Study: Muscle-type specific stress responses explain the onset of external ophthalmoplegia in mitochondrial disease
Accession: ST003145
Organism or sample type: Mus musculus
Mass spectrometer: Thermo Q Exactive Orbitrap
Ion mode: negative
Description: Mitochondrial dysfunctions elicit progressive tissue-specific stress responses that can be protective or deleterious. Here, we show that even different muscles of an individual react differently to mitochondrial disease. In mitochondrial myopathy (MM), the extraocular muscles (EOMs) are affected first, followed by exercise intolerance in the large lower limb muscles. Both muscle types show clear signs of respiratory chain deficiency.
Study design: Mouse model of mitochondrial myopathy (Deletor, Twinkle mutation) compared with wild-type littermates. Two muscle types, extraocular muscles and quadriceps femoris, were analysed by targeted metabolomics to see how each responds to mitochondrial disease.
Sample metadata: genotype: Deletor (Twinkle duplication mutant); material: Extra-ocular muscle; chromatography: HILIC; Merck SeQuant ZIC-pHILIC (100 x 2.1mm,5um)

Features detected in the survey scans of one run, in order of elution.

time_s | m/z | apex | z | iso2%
877 | 134.926 | 6.7e5 | - | -
879 | 166.054 | 2.1e5 | - | -
880 | 242.895 | 2.2e5 | - | -
882 | 95.986 | 5.6e6 | - | -
882 | 61.006 | 4.6e6 | - | -
882 | 62.013 | 3.8e5 | - | -
888 | 60.988 | 2.1e6 | - | -
889 | 116.958 | 3.1e5 | - | -
889 | 87.045 | 1.9e5 | - | -
891 | 129.092 | 2.2e5 | - | -
892 | 60.981 | 4.5e6 | - | -
892 | 60.981 | 2.6e6 | - | -
894 | 88.041 | 8.3e5 | - | -
894 | 154.062 | 2.4e5 | - | -
895 | 139.976 | 4.6e6 | - | -
896 | 116.072 | 3.5e5 | - | -
902 | 227.202 | 2.9e5 | - | -
904 | 156.940 | 2.5e5 | - | -
905 | 139.976 | 3.3e6 | - | -
908 | 101.025 | 2.7e5 | - | -
909 | 131.083 | 4.4e5 | - | -
910 | 133.014 | 2.3e5 | - | -
911 | 213.078 | 2.1e5 | - | -
914 | 60.998 | 1.9e6 | - | -
914 | 103.015 | 2.0e5 | - | -
916 | 94.993 | 3.8e5 | - | -
916 | 59.985 | 2.2e5 | - | -
918 | 60.955 | 2.8e5 | - | -
918 | 102.056 | 2.6e5 | - | -
920 | 237.124 | 2.7e5 | - | -
921 | 115.077 | 4.1e5 | - | -
921 | 60.021 | 2.8e5 | - | -
924 | 227.202 | 2.9e5 | - | -
924 | 101.025 | 2.6e5 | - | -
927 | 115.040 | 4.2e5 | - | -
927 | 117.020 | 2.3e5 | - | -
931 | 60.998 | 1.8e6 | - | -
937 | 112.938 | 1.1e6 | - | -
937 | 103.015 | 2.6e5 | - | -
938 | 61.005 | 3.3e6 | - | -
942 | 87.045 | 2.5e5 | - | -
943 | 60.988 | 2.2e6 | - | -
944 | 60.998 | 3.0e6 | - | -
948 | 60.021 | 2.8e5 | - | -
948 | 74.025 | 2.5e5 | - | -
950 | 118.958 | 2.4e5 | - | -
955 | 60.988 | 1.9e6 | - | -
955 | 60.998 | 1.8e6 | - | -
955 | 116.072 | 3.1e5 | - | -
961 | 96.970 | 3.1e6 | - | -
961 | 139.976 | 9.2e5 | - | -
961 | 101.025 | 2.1e5 | - | -
962 | 102.056 | 2.2e5 | - | -
963 | 60.998 | 2.0e6 | - | -
963 | 172.917 | 2.2e5 | - | -
966 | 60.988 | 1.7e6 | - | -
967 | 75.009 | 3.7e5 | - | -
968 | 60.942 | 5.8e5 | - | -
973 | 237.124 | 3.6e5 | - | -
974 | 60.991 | 4.9e6 | - | -
975 | 227.202 | 3.0e5 | - | -
976 | 60.998 | 2.1e6 | - | -
978 | 59.985 | 3.1e5 | - | -
978 | 179.056 | 2.8e5 | - | -
979 | 145.098 | 2.9e6 | - | -
979 | 59.997 | 3.0e5 | - | -
979 | 129.092 | 2.6e5 | - | -
980 | 74.025 | 2.6e5 | - | -
981 | 102.056 | 2.7e5 | - | -
985 | 117.020 | 1.7e5 | - | -
986 | 86.025 | 2.1e5 | - | -
987 | 116.960 | 7.8e5 | - | -
987 | 90.972 | 7.0e5 | - | -
988 | 61.004 | 1.1e6 | - | -
989 | 61.005 | 6.1e6 | - | -
991 | 78.959 | 3.0e5 | - | -
992 | 60.942 | 6.5e5 | - | -
992 | 133.014 | 2.5e5 | - | -
994 | 62.013 | 2.3e5 | - | -
998 | 103.015 | 2.7e5 | - | -
1000 | 115.077 | 4.0e5 | - | -
1001 | 338.989 | 7.5e5 | - | -
1003 | 60.988 | 1.6e6 | - | -
1005 | 101.025 | 2.6e5 | - | -
1005 | 87.045 | 2.1e5 | - | -
1006 | 75.009 | 3.4e5 | - | -
1010 | 134.961 | 2.3e5 | - | -
1011 | 179.056 | 2.5e5 | - | -
1013 | 213.078 | 2.9e5 | - | -
1015 | 227.202 | 3.4e5 | - | -
1015 | 133.014 | 2.3e5 | - | -
1016 | 60.988 | 1.9e6 | - | -
1017 | 60.968 | 2.7e5 | - | -
1020 | 60.990 | 2.4e6 | - | -
1020 | 131.083 | 4.4e5 | - | -
1020 | 59.985 | 3.4e5 | - | -
1023 | 173.104 | 4.2e6 | 1 | -
1026 | 94.981 | 1.2e6 | - | -
1026 | 227.201 | 2.3e5 | - | -
1031 | 191.020 | 1.5e6 | - | -
1032 | 102.056 | 3.5e5 | - | -
1033 | 110.073 | 2.2e5 | - | -
1035 | 60.968 | 2.9e5 | - | -
1036 | 85.030 | 3.4e5 | - | -
1037 | 152.927 | 2.1e5 | - | -
1038 | 60.021 | 2.7e5 | - | -
1039 | 213.078 | 2.2e5 | - | -
1042 | 117.020 | 2.5e5 | - | -
1042 | 179.056 | 2.2e5 | - | -
1044 | 101.025 | 2.7e5 | - | -
1045 | 129.056 | 6.6e5 | - | -
1045 | 100.986 | 3.3e5 | - | -
1048 | 115.040 | 3.5e5 | - | -
1050 | 60.980 | 4.5e6 | - | -
1054 | 134.961 | 3.0e5 | - | -
1054 | 91.649 | 1.6e5 | - | -
1055 | 61.005 | 3.7e6 | - | -
1055 | 60.988 | 1.5e6 | - | -
1055 | 129.092 | 2.6e5 | - | -
1057 | 88.041 | 8.3e5 | - | -
1061 | 62.013 | 2.2e5 | - | -
1062 | 60.996 | 2.9e6 | - | -
1062 | 116.960 | 2.2e5 | - | -
1063 | 60.988 | 1.6e6 | - | -
1063 | 87.045 | 1.6e5 | - | -
1069 | 60.988 | 1.8e6 | - | -
1069 | 61.006 | 1.7e6 | - | -
1071 | 114.056 | 2.1e5 | - | -
1075 | 194.946 | 3.0e5 | - | -
1075 | 117.020 | 2.2e5 | - | -
1075 | 91.648 | 1.6e5 | - | -
1076 | 62.013 | 2.1e5 | - | -
1077 | 102.056 | 2.4e5 | - | -
1079 | 59.025 | 2.0e5 | - | -
1080 | 87.045 | 3.2e5 | - | -
1082 | 100.986 | 2.6e5 | - | -
1083 | 74.025 | 2.4e5 | - | -
1086 | 75.009 | 3.4e5 | - | -
1092 | 60.998 | 2.8e6 | - | -
1093 | 61.006 | 1.3e6 | - | -
1097 | 129.092 | 2.2e5 | - | -
1098 | 60.988 | 1.9e6 | - | -
1099 | 61.006 | 1.8e6 | - | -
1102 | 78.959 | 2.7e5 | - | -
1105 | 116.072 | 3.7e5 | - | -
1106 | 115.077 | 3.9e5 | - | -
1106 | 171.139 | 1.6e5 | - | -
1107 | 102.056 | 2.7e5 | - | -
1110 | 213.079 | 2.5e5 | - | -
1111 | 256.236 | 3.6e5 | - | -
1112 | 136.950 | 2.6e5 | - | -
1113 | 59.985 | 3.0e5 | - | -
1113 | 60.021 | 2.7e5 | - | -
1114 | 101.025 | 2.0e5 | - | -
1119 | 60.998 | 1.9e6 | - | -
1119 | 91.022 | 1.5e6 | - | -
1122 | 129.092 | 2.4e5 | - | -
1123 | 103.015 | 1.7e5 | - | -
1128 | 152.927 | 2.3e5 | - | -
1130 | 213.079 | 2.4e5 | - | -
1130 | 117.020 | 1.9e5 | - | -
1131 | 60.998 | 1.9e6 | - | -
1134 | 87.045 | 3.4e5 | - | -
1136 | 101.025 | 2.9e5 | - | -
1137 | 179.056 | 2.8e5 | - | -
1141 | 60.981 | 4.2e6 | - | -
1141 | 120.973 | 2.8e5 | - | -
1142 | 60.943 | 5.5e5 | - | -
1142 | 78.959 | 2.2e5 | - | -
1145 | 116.960 | 2.7e5 | - | -
1147 | 98.967 | 2.0e5 | - | -
1151 | 179.056 | 2.3e5 | - | -
1153 | 115.077 | 4.1e5 | - | -
1153 | 102.057 | 2.3e5 | - | -
1154 | 91.022 | 1.5e6 | - | -
1160 | 60.998 | 1.4e6 | - | -
1160 | 129.092 | 2.7e5 | - | -
1161 | 117.020 | 1.6e5 | - | -
1163 | 116.072 | 3.0e5 | - | -
1163 | 143.071 | 1.8e5 | - | -
1165 | 338.989 | 3.4e5 | - | -
1166 | 227.202 | 2.6e5 | - | -
1168 | 61.006 | 2.9e6 | - | -
1168 | 120.972 | 2.9e5 | - | -
1169 | 102.056 | 3.5e5 | - | -
1172 | 60.988 | 1.9e6 | - | -
1173 | 74.994 | 8.0e5 | - | -
1174 | 88.041 | 7.8e5 | - | -
1174 | 91.649 | 1.9e5 | - | -
1175 | 117.020 | 2.4e5 | - | -
1176 | 75.009 | 3.9e5 | - | -
1176 | 59.997 | 2.9e5 | - | -
1178 | 60.980 | 5.3e6 | - | -
1179 | 60.981 | 3.5e6 | - | -
1180 | 85.030 | 3.7e5 | - | -
1182 | 213.078 | 3.5e5 | - | -
1184 | 179.056 | 2.4e5 | - | -
1184 | 78.959 | 2.1e5 | - | -
1185 | 87.045 | 2.4e5 | - | -
1186 | 256.236 | 3.3e5 | - | -
